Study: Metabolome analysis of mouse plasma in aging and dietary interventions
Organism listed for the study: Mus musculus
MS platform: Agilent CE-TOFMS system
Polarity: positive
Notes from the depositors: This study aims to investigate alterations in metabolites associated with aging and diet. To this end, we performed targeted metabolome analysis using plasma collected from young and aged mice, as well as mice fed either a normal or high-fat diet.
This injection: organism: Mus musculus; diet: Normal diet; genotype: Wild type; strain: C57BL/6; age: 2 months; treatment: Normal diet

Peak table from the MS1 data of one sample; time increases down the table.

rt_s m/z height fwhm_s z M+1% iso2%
2247 153.031 5.8e3 21 - - -
2247 219.055 4.8e3 27 - - -
2247 163.002 4.2e3 5 - - -
2247 66.903 3.3e3 6 - - -
2247 64.017 3.2e3 59 - - -
2248 425.213 6.6e3 7 - - -
2248 68.020 3.9e3 9 - - -
2249 55.037 1.0e4 31 - - -
2250 116.986 3.3e3 13 - - -
2251 66.324 6.7e3 3 - - -
2251 195.037 2.6e3 5 - - -
2251 151.090 3.9e3 13 - - -
2252 66.181 1.3e4 5 - - -
2253 297.239 2.9e3 23 - - -
2254 66.272 7.4e3 3 - - -
2254 67.304 2.7e3 5 - - -
2255 107.072 4.0e3 27 - - -
2255 65.911 1.0e4 7 - - -
2255 66.196 9.7e3 5 - - -
2255 191.039 6.4e3 29 - - -
2256 68.016 4.1e3 12 - - -
2257 66.160 1.3e4 19 - - -
2257 66.446 6.2e3 9 - - -
2257 207.033 5.6e3 18 - - -
2259 66.620 4.7e3 4 - - -
2259 135.012 4.3e3 6 - - -
2260 66.029 8.8e3 9 - - -
2260 211.041 2.7e3 16 - - -
2261 149.011 1.0e4 5 - - -
2261 156.037 3.0e3 19 - - -
2261 177.058 3.3e3 11 - - -
2262 223.041 5.2e3 19 - - -
2262 311.063 2.8e3 12 - - -
2263 123.066 3.2e3 19 - - -
2263 249.051 2.8e3 21 - - -
2263 237.052 5.4e3 19 - - -
2263 147.041 4.9e3 24 - - -
2263 192.053 4.0e3 15 - - -
2264 425.219 8.1e3 15 1 24 -
2265 225.040 5.2e3 14 - - -
2265 108.066 5.5e3 19 - - -
2265 129.029 4.0e3 7 - - -
2265 109.051 3.6e3 18 - - -
2265 131.032 3.3e3 21 - - -
2265 85.030 2.7e3 4 - - -
2266 293.072 1.0e4 15 - - -
2266 128.996 2.8e3 19 - - -
2267 203.054 8.0e3 15 1 13 -
2267 63.045 6.1e3 19 - - -
2267 77.062 3.0e3 24 - - -
2267 296.067 2.6e3 9 - - -
2267 249.089 4.8e3 23 - - -
2269 66.409 5.9e3 8 - - -
2269 265.027 6.4e3 23 - - -
2269 235.069 5.1e3 21 - - -
2269 177.059 3.3e3 3 - - -
2270 251.039 5.4e3 7 - - -
2271 425.220 8.6e3 15 - - -
2271 68.019 4.0e3 7 - - -
2272 267.228 2.6e3 21 - - -
2273 211.042 2.8e3 4 - - -
2274 66.502 5.4e3 4 - - -
2275 207.025 7.5e3 11 - - -
2275 174.993 6.1e3 26 - - -
2275 165.059 3.7e3 6 - - -
2277 107.072 3.8e3 25 - - -
2277 116.986 3.1e3 8 - - -
2277 162.996 2.8e3 3 - - -
2278 151.090 4.2e3 13 - - -
2279 66.160 1.3e4 13 - - -
2279 116.996 4.0e3 4 - - -
2281 64.019 3.2e3 11 - - -
2283 179.028 2.9e3 11 - - -
2283 66.493 5.4e3 7 - - -
2283 68.017 4.4e3 9 - - -
2284 64.980 2.8e3 5 - - -
2285 75.075 5.7e3 16 - - -
2285 75.048 3.7e3 5 - - -
2285 297.245 2.7e3 9 - - -
2286 75.079 5.5e3 7 - - -
2287 385.291 2.8e3 47 - - -
2289 425.220 7.0e3 5 - - -
2289 75.075 5.6e3 5 - - -
2289 162.996 3.6e3 8 - - -
2291 66.230 8.6e3 8 - - -
2291 153.035 5.9e3 5 - - -
2292 93.085 7.2e3 3 - - -
2293 66.024 9.5e3 7 - - -
2294 66.742 4.4e3 7 - - -
2295 68.017 3.7e3 9 - - -
2295 297.239 2.9e3 13 - - -
2295 66.771 4.0e3 6 - - -
2295 66.945 3.4e3 7 - - -
2295 64.019 2.9e3 6 - - -
2296 55.037 1.0e4 11 - - -
2297 67.181 3.4e3 6 - - -
2299 425.212 6.8e3 7 - - -
2300 75.075 5.6e3 8 - - -
2300 107.069 4.2e3 4 - - -
2300 97.170 3.9e3 6 - - -
2301 251.073 3.2e3 120 - - -
2301 67.233 2.9e3 7 - - -
2301 67.323 2.6e3 5 - - -
2302 66.907 3.4e3 7 - - -
2303 65.921 1.0e4 3 - - -
2304 83.149 2.6e3 21 - - -
2307 135.023 3.0e3 5 - - -
2308 153.035 6.5e3 7 - - -
2308 66.700 4.3e3 5 - - -
2308 67.313 2.6e3 8 - - -
2309 297.245 2.6e3 5 - - -
2310 68.020 4.3e3 9 - - -
2310 84.962 2.7e3 38 - - -
2311 107.072 3.8e3 38 - - -
2313 116.986 4.1e3 3 - - -
2314 153.031 6.6e3 15 - - -
2315 67.417 2.7e3 6 - - -
2315 75.075 5.2e3 9 - - -
2315 66.823 3.6e3 5 - - -
2317 75.079 5.8e3 3 - - -
2317 66.884 3.6e3 9 - - -
2317 66.733 4.0e3 7 - - -
2317 64.017 3.3e3 55 - - -
2317 182.033 3.0e3 57 - - -
2319 297.239 3.0e3 9 - - -
2320 68.023 4.1e3 11 - - -
2321 129.033 5.3e3 198 - - -
2321 66.945 3.2e3 8 - - -
2322 68.998 5.6e3 41 - - -
2323 75.075 5.6e3 11 - - -
2324 297.239 2.9e3 5 - - -
2325 425.213 6.6e3 15 1 28 -
2325 93.024 6.6e3 57 - - -
2325 75.046 3.2e3 161 - - -
2326 153.035 6.4e3 17 - - -
2327 116.991 5.8e3 7 - - -
2327 97.211 2.7e3 5 - - -
2327 195.027 2.6e3 33 - - -
2328 457.353 3.2e3 59 - - -
2328 64.998 2.7e3 7 - - -
2329 425.219 6.7e3 4 - - -
2329 179.029 2.8e3 53 - - -
2329 66.662 4.4e3 5 - - -
2329 83.149 2.6e3 10 - - -
2331 66.643 4.6e3 9 - - -
2332 93.023 6.8e3 32 - - -
2333 67.219 3.2e3 16 - - -
2333 84.959 2.7e3 11 - - -
2336 425.219 6.8e3 9 - - -
2337 75.079 6.1e3 41 - - -
2337 68.998 5.7e3 37 - - -
2337 457.345 3.1e3 20 - - -
2339 65.949 9.9e3 6 - - -
2339 66.502 5.4e3 5 - - -
2340 153.031 6.0e3 3 - - -
2340 67.025 3.4e3 5 - - -
2341 135.027 3.5e3 37 - - -
2341 68.021 4.3e3 34 - - -
2341 87.080 2.9e3 101 - - -
2343 55.037 1.0e4 9 - - -
2343 83.149 2.6e3 14 - - -
2345 297.245 2.7e3 29 - - -
2345 66.851 3.5e3 6 - - -
2347 66.535 5.1e3 4 - - -
2347 66.879 3.6e3 8 - - -
2348 135.024 4.7e3 22 - - -
2349 67.228 3.0e3 6 - - -
2349 66.319 7.3e3 7 - - -
2350 66.230 8.2e3 7 - - -
2350 97.172 4.1e3 7 - - -
2351 66.846 3.7e3 5 - - -
2352 66.455 5.7e3 4 - - -
2353 182.033 3.2e3 23 - - -
2353 117.010 2.9e3 6 - - -
2353 157.011 4.6e3 19 - - -
2354 93.019 6.3e3 12 - - -
2354 75.075 5.1e3 7 - - -
2354 116.986 4.6e3 6 - - -
2355 55.037 1.1e4 7 - - -
2357 66.917 3.5e3 7 - - -
2357 107.073 3.9e3 22 - - -
2357 67.304 2.6e3 5 - - -
2358 157.016 3.1e3 6 - - -
2359 116.996 5.6e3 17 - - -
2360 153.035 6.4e3 14 - - -
2360 162.996 4.5e3 67 - - -
2361 66.695 4.2e3 4 - - -
2362 68.017 3.8e3 4 - - -
2362 457.352 3.1e3 28 - - -
2363 66.277 7.4e3 5 - - -
2363 64.018 3.4e3 79 - - -
2364 68.076 2.6e3 5 - - -
2367 107.069 3.6e3 5 - - -
2367 182.038 2.6e3 3 - - -
2367 425.219 6.9e3 68 - - -
2367 153.031 6.4e3 15 - - -
2368 66.028 8.9e3 5 - - -
2370 93.023 6.2e3 12 - - -
2370 182.033 3.2e3 5 - - -
2371 116.996 5.8e3 11 - - -
2371 135.027 3.2e3 10 - - -
2371 67.280 2.8e3 9 - - -
2371 83.149 2.7e3 45 - - -
2373 107.069 3.8e3 9 - - -
2376 67.021 3.3e3 13 - - -
2377 66.281 7.4e3 7 - - -
2377 311.254 4.7e3 18 - - -
2377 66.832 3.6e3 5 - - -
2378 93.019 6.6e3 17 - - -
2379 66.319 6.8e3 6 - - -
2381 182.033 2.8e3 19 - - -
2382 64.976 2.7e3 4 - - -
2383 65.986 9.0e3 9 - - -
2383 66.724 4.0e3 5 - - -
2383 153.035 6.1e3 13 - - -
2384 68.021 4.1e3 13 - - -
2385 165.063 5.9e3 203 - - -
2385 67.162 3.5e3 5 - - -
2385 385.291 2.7e3 51 - - -
2385 134.039 2.6e3 379 - - -
2385 163.993 2.6e3 5 - - -
2386 164.984 2.8e3 35 - - -
2387 116.996 5.5e3 9 - - -
2387 67.138 4.3e3 9 - - -
2389 457.353 3.0e3 52 - - -
2389 87.081 2.7e3 16 - - -
2390 64.980 2.6e3 6 - - -
2391 66.005 9.2e3 9 - - -
2391 107.073 3.7e3 14 - - -
2391 66.822 3.7e3 8 - - -
2391 297.239 2.8e3 23 - - -
2391 385.291 2.5e3 11 - - -
2391 66.869 3.6e3 6 - - -
2392 67.204 3.3e3 5 - - -
2393 130.051 4.7e3 17 - - -
2393 162.995 4.8e3 49 - - -
2393 84.962 3.2e3 83 - - -
2394 153.035 6.5e3 5 - - -
2396 182.038 2.7e3 9 - - -
2398 66.028 9.2e3 9 - - -
2399 68.023 4.0e3 6 - - -
2399 135.027 2.8e3 11 - - -
2403 93.023 6.0e3 7 - - -
2403 107.072 3.7e3 31 - - -
2403 67.181 3.4e3 7 - - -
2404 182.033 3.0e3 17 - - -
2405 66.983 3.5e3 4 - - -
2405 68.019 3.9e3 13 - - -
2406 66.733 4.1e3 7 - - -
2407 66.230 9.0e3 6 - - -
2407 66.813 3.7e3 7 - - -
2407 67.247 2.8e3 9 - - -
2409 355.281 6.3e3 17 - - -
2411 135.028 2.8e3 9 - - -
2412 67.162 3.5e3 6 - - -
2412 64.020 3.5e3 20 - - -
2413 153.031 7.0e3 34 - - -
2413 83.149 2.6e3 20 - - -
2414 107.069 3.5e3 12 - - -
2415 153.035 5.7e3 9 - - -
2415 116.996 5.8e3 17 - - -
2416 162.991 3.9e3 6 - - -
2416 182.038 2.7e3 5 - - -
2417 68.022 3.9e3 4 - - -
2417 66.808 3.8e3 5 - - -
2417 251.067 2.8e3 7 - - -
2418 66.978 3.3e3 6 - - -
2419 313.016 4.8e3 19 - - -
2419 66.474 5.3e3 7 - - -
2421 66.277 7.4e3 11 - - -
2421 251.018 4.0e3 18 - - -
2423 153.031 5.9e3 9 - - -
2423 68.020 3.8e3 7 - - -
2423 233.006 6.8e3 18 - - -
2423 331.031 3.9e3 7 - - -
2423 251.067 2.6e3 5 - - -
2425 67.276 2.7e3 5 - - -
2425 425.213 5.6e3 7 - - -
2427 64.960 2.6e3 8 - - -
2428 65.790 1.2e4 4 - - -
2428 66.024 8.6e3 4 - - -
2428 182.038 2.6e3 4 - - -
2428 87.081 2.6e3 3 - - -
2429 66.253 7.9e3 6 - - -
2429 97.172 5.5e3 142 - - -
2429 83.149 2.8e3 25 - - -
2431 65.958 9.4e3 5 - - -
2431 66.832 3.8e3 10 - - -
2431 66.865 3.5e3 7 - - -
2431 66.945 3.2e3 6 - - -
2431 66.300 6.8e3 6 - - -
2433 66.653 4.4e3 8 - - -
2433 84.962 3.1e3 113 - - -
2433 162.995 4.3e3 24 - - -
2434 135.027 3.2e3 19 - - -
2435 66.249 7.9e3 3 - - -
2437 122.059 3.3e3 719 - - -
2437 153.031 6.7e3 12 - - -
2437 66.766 3.8e3 3 - - -
2438 66.230 8.0e3 11 - - -
2438 116.996 5.5e3 12 - - -
2438 297.245 2.7e3 17 - - -
2439 65.790 1.3e4 7 - - -
2439 425.213 6.5e3 7 - - -
2439 68.018 3.9e3 9 - - -
2440 65.893 1.0e4 4 - - -
2440 67.247 2.7e3 4 - - -
2441 66.305 6.8e3 4 - - -
2443 66.634 4.6e3 8 - - -
2447 66.230 8.3e3 3 - - -
2447 107.069 4.2e3 27 - - -
2447 66.738 4.0e3 5 - - -
2447 457.353 2.9e3 15 - - -
2448 66.926 3.5e3 8 - - -
2449 125.039 3.0e3 135 - - -
2449 64.979 2.7e3 4 - - -
2449 66.531 5.0e3 3 - - -
2449 64.017 3.3e3 107 - - -
2450 457.346 2.9e3 7 - - -
2451 153.035 6.6e3 38 - - -
2451 116.996 5.5e3 15 - - -
2453 182.033 3.3e3 61 - - -
2454 68.023 4.0e3 13 - - -
2456 135.023 3.4e3 5 - - -
2457 66.870 3.7e3 3 - - -
2459 65.902 1.1e4 6 - - -
2459 66.024 9.0e3 7 - - -
2459 66.305 7.2e3 5 - - -
2461 66.822 3.8e3 6 - - -
2461 107.073 3.8e3 17 - - -
2462 66.559 4.7e3 9 - - -
2462 68.016 4.2e3 6 - - -
2463 67.162 3.9e3 3 - - -
2463 135.026 2.7e3 6 - - -
2463 55.037 1.0e4 11 - - -
2463 425.220 6.6e3 5 - - -
2464 66.277 7.4e3 8 - - -
2464 297.245 2.5e3 9 - - -
2465 67.271 2.8e3 7 - - -
2465 84.959 2.6e3 7 - - -
2465 385.291 2.7e3 47 - - -
2468 215.019 9.0e3 19 - - -
2468 175.024 5.2e3 19 - - -
2468 193.036 4.7e3 21 - - -
2468 116.996 4.7e3 7 - - -
2468 263.004 4.5e3 17 - - -
2470 135.024 2.9e3 7 - - -
2471 66.160 1.3e4 7 - - -
2472 67.181 3.4e3 3 - - -
2473 66.465 5.5e3 6 - - -
2473 297.245 2.8e3 7 - - -
2473 68.068 2.6e3 8 - - -
2475 66.493 5.4e3 6 - - -
2476 311.254 4.8e3 82 - - -
2478 116.991 5.6e3 3 - - -
2479 66.606 4.6e3 7 - - -
2480 107.069 4.1e3 8 - - -
2481 425.213 6.5e3 26 - - -
2481 66.935 3.4e3 6 - - -
2481 83.149 2.6e3 30 - - -
2481 297.239 3.0e3 10 - - -
2482 67.247 2.9e3 5 - - -
2483 116.986 4.7e3 5 - - -
2483 67.399 2.6e3 8 - - -
2484 107.072 4.1e3 25 - - -
2484 66.954 3.3e3 7 - - -
2487 457.353 3.0e3 75 - - -
2490 66.024 9.0e3 5 - - -
2491 297.245 2.9e3 9 - - -
2492 67.162 3.5e3 8 - - -
2493 182.038 2.8e3 9 - - -
2494 87.080 2.9e3 14 - - -
2495 162.996 4.7e3 72 - - -
2495 153.035 6.2e3 8 - - -
2497 67.167 4.3e3 6 - - -
2497 55.037 1.0e4 6 - - -
2499 66.813 3.8e3 6 - - -
2501 66.464 5.4e3 3 - - -
2501 66.945 3.2e3 6 - - -
2502 66.281 7.1e3 3 - - -
2503 182.038 3.2e3 3 - - -
2503 67.138 4.4e3 5 - - -
2503 66.775 3.8e3 4 - - -
2505 66.597 4.6e3 4 - - -
2507 66.253 7.6e3 6 - - -
2509 66.531 5.1e3 7 - - -
2509 66.333 6.6e3 4 - - -
2509 97.202 2.7e3 8 - - -
2510 297.239 3.1e3 19 - - -
2511 66.305 7.2e3 5 - - -
2511 66.446 5.6e3 5 - - -
2511 107.069 3.7e3 5 - - -
2512 425.213 6.8e3 7 1 28 -
2512 87.080 2.6e3 23 - - -
2513 66.785 4.0e3 5 - - -
2514 162.991 4.4e3 8 - - -
2515 64.020 3.0e3 10 - - -
2515 66.196 1.3e4 6 - - -
2515 116.996 5.7e3 28 - - -
2515 135.027 3.2e3 47 - - -
